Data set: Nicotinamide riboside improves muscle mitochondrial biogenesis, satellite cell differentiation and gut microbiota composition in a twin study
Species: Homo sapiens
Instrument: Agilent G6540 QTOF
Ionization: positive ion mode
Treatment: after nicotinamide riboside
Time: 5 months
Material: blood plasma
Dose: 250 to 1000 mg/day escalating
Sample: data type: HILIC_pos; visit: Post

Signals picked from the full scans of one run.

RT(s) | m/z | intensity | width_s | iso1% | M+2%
232 | 497.424 | 7.5e2 | 23 | - | -
232 | 513.419 | 7.5e2 | 35 | - | -
232 | 115.085 | 4.9e2 | 5 | - | -
233 | 614.483 | 1.5e3 | 53 | 55 | -
233 | 311.314 | 1.0e3 | 10 | - | -
233 | 557.445 | 7.7e2 | 9 | - | -
233 | 464.193 | 6.4e2 | 7 | - | -
233 | 229.199 | 6.1e2 | 16 | - | -
233 | 454.374 | 4.9e2 | 5 | - | -
233 | 188.140 | 4.3e2 | 6 | - | -
233 | 364.306 | 4.2e2 | 16 | - | -
233 | 206.190 | 4.1e2 | 10 | - | -
233 | 124.087 | 2.3e3 | 38 | - | -
233 | 375.099 | 6.0e2 | 9 | - | -
233 | 137.070 | 5.6e2 | 4 | - | -
233 | 109.076 | 4.5e2 | 8 | - | -
233 | 350.110 | 4.2e2 | 5 | - | -
234 | 540.446 | 1.5e3 | 57 | 46 | -
234 | 96.922 | 8.9e2 | 28 | - | -
234 | 333.299 | 7.5e2 | 37 | - | -
234 | 365.348 | 5.1e2 | 4 | - | -
234 | 347.317 | 4.8e2 | 6 | - | -
235 | 228.196 | 2.0e3 | 31 | - | -
235 | 200.128 | 1.2e3 | 6 | - | -
235 | 391.286 | 1.1e3 | 12 | - | -
235 | 122.055 | 8.4e2 | 3 | - | -
235 | 707.492 | 8.4e2 | 9 | - | -
235 | 213.196 | 5.6e2 | 18 | - | -
235 | 213.141 | 4.0e2 | 9 | - | -
235 | 663.453 | 2.3e3 | 31 | - | -
235 | 381.340 | 6.3e2 | 57 | - | -
235 | 243.206 | 5.4e2 | 8 | - | -
235 | 156.113 | 5.2e2 | 10 | - | -
235 | 166.085 | 4.9e2 | 5 | - | -
236 | 281.090 | 5.1e2 | 14 | - | -
236 | 337.142 | 3.8e2 | 4 | - | -
236 | 384.347 | 1.1e3 | 25 | - | -
236 | 336.311 | 1.0e3 | 27 | - | -
236 | 153.100 | 5.5e2 | 4 | - | -
237 | 600.467 | 1.1e3 | 30 | 43 | -
237 | 312.325 | 8.7e2 | 34 | - | -
237 | 629.501 | 3.9e2 | 15 | - | -
238 | 288.290 | 2.0e3 | 49 | - | -
238 | 584.473 | 1.2e3 | 48 | 45 | -
238 | 141.065 | 4.5e2 | 9 | - | -
238 | 672.522 | 4.2e2 | 13 | - | -
238 | 468.389 | 2.3e3 | 71 | 42 | -
238 | 226.159 | 1.2e3 | 69 | - | -
238 | 664.457 | 8.9e2 | 31 | - | -
238 | 285.297 | 7.2e2 | 20 | - | -
238 | 203.063 | 6.2e2 | 23 | - | -
238 | 428.333 | 5.2e2 | 14 | - | -
239 | 350.326 | 2.1e3 | 70 | 34 | 13
239 | 512.415 | 1.9e3 | 61 | - | -
239 | 122.061 | 1.3e3 | 6 | - | -
239 | 157.170 | 5.7e2 | 27 | - | -
239 | 538.536 | 4.2e2 | 7 | - | -
239 | 402.097 | 4.0e2 | 9 | - | -
240 | 257.223 | 5.1e2 | 6 | - | -
240 | 223.215 | 4.4e2 | 4 | - | -
240 | 114.055 | 8.3e2 | 8 | - | -
240 | 239.151 | 7.9e2 | 7 | - | -
240 | 497.420 | 7.7e2 | 9 | - | -
240 | 171.150 | 5.5e2 | 11 | - | -
240 | 145.984 | 4.2e2 | 6 | - | -
241 | 266.222 | 7.7e2 | 28 | - | -
241 | 702.534 | 5.9e2 | 15 | - | -
241 | 158.152 | 5.7e2 | 7 | - | -
241 | 385.351 | 4.6e2 | 9 | - | -
241 | 169.133 | 4.3e2 | 3 | - | -
241 | 365.345 | 6.8e2 | 10 | - | -
241 | 197.130 | 4.8e2 | 12 | - | -
241 | 312.158 | 4.7e2 | 10 | - | -
241 | 179.090 | 4.5e2 | 6 | - | -
241 | 347.313 | 4.2e2 | 7 | - | -
242 | 136.112 | 1.1e3 | 18 | - | -
242 | 391.341 | 6.1e2 | 10 | - | -
242 | 453.344 | 5.5e2 | 9 | - | -
243 | 114.065 | 4.1e2 | 4 | - | -
244 | 628.499 | 7.6e2 | 35 | - | -
244 | 153.138 | 6.5e2 | 7 | - | -
244 | 204.172 | 1.2e3 | 3 | - | -
244 | 469.388 | 6.4e2 | 8 | - | -
244 | 206.191 | 3.9e2 | 8 | - | -
245 | 234.219 | 4.3e2 | 10 | - | -
246 | 125.107 | 2.3e3 | 63 | - | -
246 | 392.249 | 5.3e2 | 4 | - | -
246 | 243.288 | 1.0e3 | 4 | - | -
246 | 179.004 | 8.0e2 | 6 | - | -
246 | 237.232 | 7.9e2 | 12 | - | -
246 | 114.092 | 4.4e2 | 8 | - | -
247 | 453.341 | 4.2e2 | 6 | - | -
247 | 192.138 | 1.8e3 | 49 | - | -
247 | 143.118 | 1.2e3 | 20 | - | -
247 | 391.342 | 6.4e2 | 12 | - | -
247 | 256.175 | 4.2e2 | 9 | - | -
248 | 707.487 | 6.4e2 | 4 | - | -
248 | 145.985 | 4.4e2 | 12 | - | -
249 | 145.098 | 5.9e2 | 9 | - | -
249 | 375.093 | 5.0e2 | 6 | - | -
249 | 382.381 | 4.7e2 | 9 | - | -
249 | 199.180 | 4.0e2 | 11 | - | -
249 | 428.384 | 6.6e2 | 11 | - | -
249 | 125.089 | 4.9e2 | 4 | - | -
249 | 484.407 | 4.7e2 | 8 | - | -
249 | 408.330 | 4.4e2 | 7 | - | -
249 | 325.202 | 3.8e2 | 15 | - | -
250 | 679.510 | 1.0e3 | 21 | 38 | -
250 | 146.093 | 7.2e2 | 3 | - | -
250 | 295.212 | 6.7e2 | 32 | - | -
250 | 90.935 | 4.9e2 | 9 | - | -
250 | 175.072 | 1.9e3 | 4 | - | -
250 | 395.356 | 1.3e3 | 27 | - | -
250 | 62.060 | 6.5e2 | 3 | - | -
250 | 440.376 | 5.4e2 | 10 | - | -
250 | 272.233 | 5.1e2 | 5 | - | -
250 | 356.078 | 4.5e2 | 4 | - | -
251 | 537.534 | 8.9e2 | 35 | - | -
251 | 242.223 | 7.8e2 | 16 | - | -
251 | 707.497 | 6.0e2 | 7 | - | -
251 | 724.507 | 5.3e2 | 4 | - | -
251 | 178.085 | 5.0e2 | 6 | - | -
251 | 425.368 | 4.7e2 | 6 | - | -
251 | 453.350 | 4.1e2 | 4 | - | -
251 | 139.050 | 3.9e2 | 5 | - | -
252 | 89.060 | 6.2e2 | 6 | - | -
252 | 152.071 | 5.6e2 | 9 | - | -
252 | 243.207 | 4.5e2 | 16 | - | -
252 | 496.345 | 4.2e2 | 7 | - | -
252 | 175.145 | 4.0e2 | 6 | - | -
252 | 364.340 | 1.4e3 | 23 | - | -
252 | 239.149 | 1.1e3 | 9 | - | -
252 | 344.227 | 5.4e2 | 6 | - | -
252 | 283.174 | 4.1e2 | 10 | - | -
253 | 227.173 | 1.3e3 | 24 | - | -
253 | 114.065 | 8.4e2 | 16 | - | -
253 | 174.124 | 7.7e2 | 8 | - | -
253 | 541.451 | 5.8e2 | 32 | - | -
253 | 111.091 | 5.2e2 | 4 | - | -
253 | 289.291 | 3.9e2 | 11 | - | -
254 | 149.060 | 1.8e3 | 5 | - | -
254 | 103.054 | 8.4e2 | 4 | - | -
254 | 496.339 | 7.1e2 | 7 | - | -
254 | 557.443 | 6.2e2 | 20 | - | -
254 | 266.106 | 6.2e2 | 9 | - | -
254 | 229.199 | 5.9e2 | 8 | - | -
254 | 258.108 | 5.1e2 | 6 | - | -
254 | 226.023 | 4.9e2 | 5 | - | -
254 | 672.527 | 4.6e2 | 9 | - | -
254 | 347.315 | 4.3e2 | 15 | - | -
254 | 141.102 | 3.9e2 | 18 | - | -
254 | 210.050 | 8.6e2 | 5 | - | -
254 | 402.097 | 4.7e2 | 19 | - | -
255 | 828.532 | 1.0e3 | 4 | 57 | -
255 | 246.108 | 8.8e2 | 2 | - | -
255 | 529.220 | 6.0e2 | 3 | - | -
255 | 222.113 | 5.2e2 | 12 | - | -
255 | 262.252 | 4.2e2 | 12 | - | -
255 | 129.102 | 1.1e3 | 4 | - | -
255 | 210.160 | 6.7e2 | 16 | - | -
255 | 312.229 | 5.4e2 | 5 | - | -
255 | 173.129 | 4.7e2 | 10 | - | -
256 | 339.345 | 1.2e3 | 27 | - | -
256 | 308.294 | 1.2e3 | 18 | 33 | -
256 | 209.137 | 5.0e2 | 4 | - | -
256 | 319.285 | 4.2e2 | 13 | - | -
256 | 454.373 | 4.1e2 | 5 | - | -
257 | 244.192 | 1.2e3 | 10 | - | -
257 | 363.308 | 9.2e2 | 6 | - | -
257 | 196.145 | 6.4e2 | 6 | - | -
257 | 122.094 | 5.4e2 | 6 | - | -
257 | 154.084 | 4.6e2 | 8 | - | -
257 | 440.383 | 4.3e2 | 4 | - | -
258 | 337.143 | 2.0e3 | 9 | - | -
258 | 168.122 | 9.5e2 | 18 | - | -
258 | 364.143 | 6.1e2 | 8 | - | -
258 | 197.127 | 5.4e2 | 4 | - | -
258 | 187.143 | 4.5e2 | 10 | - | -
258 | 139.051 | 3.9e2 | 9 | - | -
258 | 228.196 | 1.7e3 | 35 | - | -
258 | 172.098 | 1.3e3 | 3 | - | -
258 | 794.547 | 1.1e3 | 4 | 56 | -
258 | 312.156 | 1.0e3 | 5 | - | -
258 | 394.164 | 8.4e2 | 7 | - | -
258 | 447.200 | 7.3e2 | 2 | - | -
258 | 243.135 | 6.3e2 | 15 | - | -
258 | 358.093 | 5.4e2 | 5 | - | -
258 | 392.288 | 5.0e2 | 10 | - | -
259 | 428.337 | 8.4e2 | 18 | - | -
259 | 923.011 | 4.5e2 | 29 | - | -
259 | 538.540 | 4.2e2 | 16 | - | -
260 | 384.347 | 1.1e3 | 16 | - | -
260 | 359.124 | 8.2e2 | 15 | - | -
260 | 257.223 | 6.4e2 | 7 | - | -
260 | 155.118 | 5.2e2 | 27 | - | -
260 | 202.119 | 1.8e3 | 6 | - | -
260 | 475.132 | 1.1e3 | 2 | - | -
260 | 408.180 | 7.3e2 | 12 | - | -
260 | 251.152 | 6.8e2 | 4 | - | -
261 | 130.065 | 2.0e3 | 4 | - | -
261 | 142.065 | 1.8e3 | 3 | - | -
261 | 115.055 | 1.4e3 | 4 | - | -
261 | 249.135 | 1.2e3 | 4 | - | -
261 | 196.024 | 9.2e2 | 6 | - | -
261 | 432.121 | 9.0e2 | 4 | - | -
261 | 227.170 | 8.2e2 | 5 | - | -
261 | 446.135 | 7.3e2 | 4 | - | -
261 | 193.142 | 6.6e2 | 15 | - | -
261 | 160.076 | 5.4e2 | 5 | - | -
261 | 289.294 | 4.9e2 | 7 | - | -
261 | 208.103 | 3.9e2 | 4 | - | -
262 | 170.060 | 1.9e3 | 4 | - | -
262 | 227.079 | 1.9e3 | 3 | - | -
262 | 117.058 | 1.4e3 | 4 | - | -
262 | 158.082 | 9.7e2 | 4 | - | -
262 | 867.544 | 6.1e2 | 3 | - | -
262 | 136.076 | 5.9e2 | 4 | - | -
262 | 520.055 | 5.6e2 | 4 | - | -
262 | 350.111 | 4.5e2 | 4 | - | -
262 | 397.184 | 1.2e3 | 2 | - | -
262 | 265.035 | 1.2e3 | 3 | - | -
262 | 336.315 | 7.1e2 | 15 | - | -
262 | 541.232 | 6.7e2 | 3 | - | -
262 | 381.210 | 6.2e2 | 2 | - | -
262 | 253.058 | 4.9e2 | 4 | - | -
262 | 557.450 | 4.8e2 | 5 | - | -
262 | 352.320 | 4.2e2 | 8 | - | -
262 | 126.110 | 4.1e2 | 4 | - | -
263 | 115.087 | 1.5e3 | 5 | - | -
263 | 375.098 | 1.2e3 | 6 | - | -
263 | 391.341 | 6.8e2 | 13 | - | -
263 | 196.128 | 6.0e2 | 5 | - | -
263 | 454.369 | 5.0e2 | 7 | - | -
263 | 672.523 | 4.2e2 | 9 | - | -
263 | 124.040 | 4.3e2 | 7 | - | -
263 | 153.102 | 4.2e2 | 12 | - | -
263 | 223.217 | 4.1e2 | 6 | - | -
264 | 272.235 | 6.9e2 | 5 | - | -
264 | 170.129 | 5.5e2 | 21 | - | -
264 | 211.144 | 4.6e2 | 17 | - | -
264 | 688.524 | 4.3e2 | 12 | - | -
264 | 309.225 | 4.3e2 | 15 | - | -
264 | 422.343 | 3.8e2 | 9 | - | -
265 | 195.185 | 5.5e2 | 9 | - | -
265 | 224.177 | 4.5e2 | 3 | - | -
265 | 197.127 | 4.1e2 | 20 | - | -
265 | 398.374 | 4.0e2 | 4 | - | -
266 | 227.154 | 5.5e2 | 4 | - | -
266 | 385.350 | 5.1e2 | 16 | - | -
266 | 299.138 | 3.8e2 | 5 | - | -
266 | 440.358 | 3.8e2 | 4 | - | -
266 | 212.144 | 1.1e3 | 50 | - | -
266 | 272.231 | 8.1e2 | 6 | - | -
266 | 165.111 | 3.8e2 | 7 | - | -
267 | 308.294 | 8.2e2 | 18 | - | -
267 | 96.922 | 6.9e2 | 8 | - | -
267 | 196.126 | 6.0e2 | 4 | - | -
267 | 181.134 | 5.0e2 | 21 | - | -
268 | 114.055 | 1.3e3 | 13 | - | -
268 | 223.154 | 6.5e2 | 18 | - | -
268 | 425.368 | 6.5e2 | 15 | - | -
268 | 213.195 | 4.9e2 | 7 | - | -
268 | 105.954 | 1.1e3 | 16 | - | -
269 | 142.097 | 1.1e3 | 3 | - | -
269 | 202.119 | 9.1e2 | 4 | - | -
269 | 707.489 | 7.9e2 | 10 | 63 | -
269 | 409.370 | 5.5e2 | 14 | - | -
269 | 171.149 | 5.1e2 | 21 | - | -
269 | 174.197 | 4.1e2 | 4 | - | -
269 | 227.174 | 9.7e2 | 19 | - | -
269 | 225.124 | 6.8e2 | 6 | - | -
269 | 90.935 | 4.8e2 | 24 | - | -
269 | 665.455 | 4.3e2 | 3 | - | -
269 | 157.170 | 4.0e2 | 8 | - | -
270 | 102.091 | 2.1e3 | 3 | - | -
270 | 102.055 | 7.8e2 | 3 | - | -
270 | 513.417 | 6.5e2 | 22 | - | -
270 | 435.320 | 5.0e2 | 7 | - | -
271 | 276.193 | 6.1e2 | 6 | - | -
271 | 1039.635 | 5.7e2 | 3 | - | -
271 | 702.534 | 4.9e2 | 13 | - | -
271 | 111.092 | 4.6e2 | 4 | - | -
272 | 795.544 | 7.4e2 | 4 | - | -
272 | 186.123 | 4.1e2 | 3 | - | -
272 | 141.102 | 4.0e2 | 16 | - | -
272 | 196.023 | 3.8e2 | 7 | - | -
272 | 160.036 | 9.2e2 | 3 | - | -
272 | 196.107 | 8.1e2 | 4 | - | -
272 | 394.162 | 6.7e2 | 8 | - | -
272 | 69.070 | 5.1e2 | 2 | - | -
272 | 147.983 | 4.3e2 | 9 | - | -
272 | 424.200 | 4.3e2 | 4 | - | -
273 | 212.145 | 1.3e3 | 10 | - | -
273 | 644.397 | 1.1e3 | 3 | - | -
273 | 794.545 | 7.8e2 | 4 | - | -
273 | 243.133 | 7.6e2 | 8 | - | -
273 | 222.111 | 7.3e2 | 12 | - | -
273 | 565.565 | 7.2e2 | 4 | - | -
273 | 698.349 | 7.0e2 | 3 | - | -
273 | 497.237 | 7.0e2 | 4 | - | -
273 | 484.408 | 3.8e2 | 6 | - | -
274 | 103.955 | 2.0e3 | 35 | - | -
274 | 244.190 | 8.4e2 | 18 | - | -
274 | 256.175 | 5.7e2 | 26 | - | -
274 | 257.224 | 5.7e2 | 3 | - | -
274 | 316.320 | 5.3e2 | 11 | - | -
274 | 469.432 | 5.3e2 | 4 | - | -
274 | 237.233 | 4.9e2 | 11 | - | -
274 | 309.225 | 4.9e2 | 10 | - | -
274 | 351.326 | 4.4e2 | 9 | - | -
275 | 237.171 | 6.5e2 | 6 | - | -
275 | 644.497 | 4.9e2 | 6 | - | -
276 | 158.067 | 1.5e3 | 12 | - | -
276 | 180.049 | 7.9e2 | 13 | - | -
276 | 208.135 | 6.6e2 | 13 | - | -
276 | 428.384 | 4.8e2 | 7 | - | -
276 | 115.087 | 4.1e2 | 10 | - | -
276 | 416.146 | 4.0e2 | 5 | - | -
276 | 439.382 | 8.4e2 | 9 | - | -
276 | 114.065 | 5.7e2 | 5 | - | -
276 | 213.196 | 4.2e2 | 5 | - | -
277 | 162.123 | 3.9e2 | 6 | - | -
277 | 175.108 | 1.5e3 | 5 | - | -
277 | 359.123 | 8.1e2 | 7 | - | -
277 | 130.049 | 7.0e2 | 5 | - | -
277 | 203.063 | 6.0e2 | 8 | - | -
277 | 155.081 | 5.4e2 | 4 | - | -
277 | 923.014 | 4.8e2 | 7 | - | -
277 | 375.099 | 4.1e2 | 5 | - | -
277 | 116.070 | 4.0e2 | 5 | - | -
278 | 276.196 | 9.0e2 | 20 | - | -
278 | 251.185 | 7.0e2 | 22 | - | -
278 | 358.090 | 4.7e2 | 15 | - | -
278 | 157.132 | 4.4e2 | 5 | - | -
278 | 196.144 | 4.4e2 | 3 | - | -
278 | 325.198 | 4.0e2 | 9 | - | -
279 | 391.284 | 1.3e3 | 31 | - | -
279 | 241.154 | 9.3e2 | 10 | - | -
279 | 377.325 | 7.9e2 | 23 | - | -
279 | 571.456 | 5.7e2 | 6 | - | -
279 | 664.452 | 5.7e2 | 4 | - | -
279 | 131.163 | 4.4e2 | 10 | - | -
279 | 224.128 | 1.4e3 | 15 | - | -
279 | 156.112 | 7.4e2 | 4 | - | -
279 | 109.076 | 5.8e2 | 13 | - | -
279 | 430.159 | 4.9e2 | 9 | - | -
279 | 227.153 | 4.6e2 | 7 | - | -
280 | 174.195 | 1.0e3 | 2 | - | -
280 | 230.156 | 8.7e2 | 4 | - | -
280 | 382.378 | 8.6e2 | 6 | - | -
280 | 210.160 | 5.9e2 | 10 | - | -
280 | 289.293 | 4.0e2 | 6 | - | -
280 | 80.948 | 8.9e2 | 8 | - | -
280 | 435.321 | 5.7e2 | 7 | - | -
280 | 450.319 | 4.3e2 | 13 | - | -
281 | 173.078 | 1.6e3 | 2 | - | -
282 | 1043.292 | 6.6e2 | 9 | 152 | -
282 | 430.157 | 4.6e2 | 7 | - | -
282 | 1315.747 | 9.3e2 | 9 | 44 | -
282 | 1383.228 | 6.3e2 | 4 | 142 | -
283 | 132.003 | 2.1e3 | 5 | - | -
283 | 429.317 | 6.4e2 | 8 | - | -
283 | 259.151 | 5.0e2 | 14 | - | -
283 | 304.100 | 1.6e3 | 4 | - | -
283 | 499.900 | 8.3e2 | 5 | - | -
283 | 1179.772 | 7.8e2 | 10 | 55 | -
283 | 517.366 | 4.8e2 | 4 | - | -
284 | 487.358 | 1.0e3 | 6 | 29 | -
284 | 1247.758 | 9.0e2 | 10 | - | -
284 | 804.843 | 7.8e2 | 9 | - | -
284 | 531.384 | 7.4e2 | 5 | - | -
284 | 385.291 | 5.8e2 | 7 | - | -
284 | 444.338 | 4.2e2 | 8 | - | -
285 | 65.019 | 7.6e2 | 8 | - | -
285 | 65.607 | 5.7e2 | 6 | - | -
285 | 473.342 | 5.1e2 | 4 | - | -
285 | 840.838 | 4.5e2 | 10 | - | -
285 | 1144.776 | 1.2e3 | 9 | - | -
285 | 399.307 | 1.0e3 | 9 | - | -
285 | 1484.704 | 9.1e2 | 8 | - | -
285 | 1281.254 | 7.5e2 | 7 | - | -
285 | 457.348 | 6.0e2 | 12 | - | -
285 | 501.374 | 4.3e2 | 4 | - | -
286 | 975.810 | 1.1e3 | 9 | 43 | -
286 | 872.830 | 8.4e2 | 8 | - | -
286 | 1484.718 | 7.8e2 | 5 | - | -
286 | 273.170 | 4.8e2 | 11 | - | -
286 | 575.407 | 4.3e2 | 6 | - | -
287 | 1518.705 | 2.4e3 | 9 | 30 | -
287 | 140.068 | 1.8e3 | 15 | 16 | -
287 | 217.105 | 1.5e3 | 14 | - | -
287 | 1076.789 | 1.2e3 | 9 | 24 | -
287 | 54.925 | 6.8e2 | 6 | - | -
287 | 413.322 | 6.7e2 | 7 | - | -
287 | 369.296 | 6.3e2 | 9 | - | -
287 | 1315.239 | 5.5e2 | 9 | - | -
287 | 1451.223 | 5.3e2 | 7 | 173 | -
287 | 1213.272 | 5.0e2 | 7 | 107 | -
287 | 1553.210 | 4.8e2 | 6 | - | -
287 | 975.313 | 4.6e2 | 7 | - | -
